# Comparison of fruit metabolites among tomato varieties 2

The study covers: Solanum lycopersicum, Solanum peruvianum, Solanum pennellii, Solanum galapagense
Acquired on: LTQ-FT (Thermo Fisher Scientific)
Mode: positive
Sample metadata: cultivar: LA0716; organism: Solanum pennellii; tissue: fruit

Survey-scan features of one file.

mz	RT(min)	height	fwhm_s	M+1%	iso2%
379.038	15.85	4.4e4	22	-	-
143.118	15.85	1.2e4	6	-	-
709.197	15.87	1.4e5	10	36	-
726.224	15.87	1.7e4	10	-	-
195.088	15.87	1.3e4	17	-	-
201.196	15.90	7.0e4	7	-	-
142.098	15.90	5.0e4	29	-	-
314.280	15.90	3.0e4	9	-	-
461.711	15.93	9.2e4	7	36	-
201.196	15.93	6.1e4	7	-	-
810.900	15.93	2.4e4	40	-	-
810.915	15.96	1.8e5	360	-	-
389.108	15.96	2.5e4	7	-	-
697.198	15.96	1.7e4	7	-	-
1103.702	15.99	1.5e4	17	-	-
379.039	16.02	5.2e4	17	-	-
810.397	16.02	2.8e4	64	-	-
492.220	16.02	1.3e4	6	-	-
490.255	16.05	1.8e5	8	25	-
504.234	16.05	1.7e5	8	-	-
492.226	16.05	9.1e4	10	24	-
540.612	16.05	3.7e4	140	90	-
266.233	16.05	2.6e4	20	-	-
346.132	16.05	2.5e4	10	-	-
294.264	16.05	1.9e4	10	-	-
355.102	16.05	1.9e4	10	-	-
309.998	16.05	1.2e4	50	-	-
405.176	16.08	2.7e4	13	-	-
381.036	16.08	1.7e4	21	-	-
252.217	16.10	1.2e4	74	-	-
198.185	16.13	1.4e4	13	-	-
517.148	16.16	7.2e4	8	26	-
324.207	16.19	1.2e4	51	-	-
384.129	16.22	1.6e5	9	16	-
384.126	16.22	2.2e4	11	-	-
294.264	16.22	1.9e4	15	-	-
660.171	16.25	4.5e4	8	-	-
377.042	16.28	5.3e4	42	-	-
266.233	16.28	2.6e4	36	-	-
381.036	16.28	1.4e4	25	-	-
342.176	16.32	8.1e4	8	-	-
362.143	16.32	4.5e4	12	-	-
376.042	16.32	2.5e4	42	-	-
380.036	16.32	1.2e4	58	-	-
669.261	16.35	1.2e5	8	-	-
355.103	16.35	9.2e4	6	-	-
246.124	16.38	6.9e4	8	-	-
142.098	16.38	5.1e4	34	-	-
240.169	16.38	2.3e4	8	-	-
982.475	16.38	2.2e4	14	110	-
507.172	16.41	1.8e5	8	22	-
362.145	16.41	1.5e5	12	-	-
706.257	16.41	1.2e5	8	31	-
1033.346	16.41	9.0e4	8	-	-
953.395	16.41	5.6e4	12	-	-
851.286	16.41	5.1e4	10	-	-
549.200	16.41	5.0e4	8	-	-
401.115	16.41	3.6e4	8	-	-
507.164	16.41	3.2e4	8	-	-
325.113	16.41	1.1e4	8	-	-
789.320	16.45	1.5e5	8	-	-
205.097	16.45	1.0e5	8	-	-
427.197	16.48	6.0e4	6	-	-
212.095	16.48	5.1e4	8	-	-
265.144	16.48	4.8e4	6	-	-
328.233	16.48	3.8e4	8	-	-
327.108	16.51	8.4e4	8	-	-
368.134	16.51	4.9e4	8	-	-
327.105	16.51	1.7e4	8	-	-
707.182	16.51	1.3e4	8	-	-
409.170	16.55	9.0e4	7	-	-
444.207	16.55	1.4e4	7	-	-
324.207	16.55	1.3e4	14	-	-
340.218	16.58	3.2e4	8	-	-
265.154	16.61	8.7e4	7	-	-
249.206	16.61	3.2e4	28	-	-
213.196	16.61	2.5e4	14	-	-
811.417	16.63	7.6e4	23	-	-
276.217	16.63	4.8e4	7	-	-
490.255	16.66	1.4e5	8	24	-
379.039	16.66	5.1e4	33	-	-
380.032	16.69	9.8e4	73	-	-
372.213	16.69	2.3e4	6	-	-
207.159	16.69	1.2e4	7	-	-
236.184	16.72	4.1e4	17	-	-
540.612	16.72	3.6e4	15	85	-
343.102	16.74	5.8e4	9	-	-
610.273	16.79	3.3e4	33	-	-
173.149	16.81	7.8e4	6	-	-
390.253	16.86	4.7e4	8	-	-
609.295	16.86	3.0e4	11	-	-
278.707	16.88	1.6e5	10	52	-
325.149	16.88	1.5e5	4	-	-
349.222	16.93	1.8e5	8	38	-
204.087	16.93	1.7e5	5	-	-
409.170	16.93	6.3e4	8	-	-
345.118	16.96	1.9e5	5	-	-
521.278	16.96	5.6e4	7	-	-
379.038	16.96	4.0e4	8	-	-
236.184	16.96	3.8e4	8	-	-
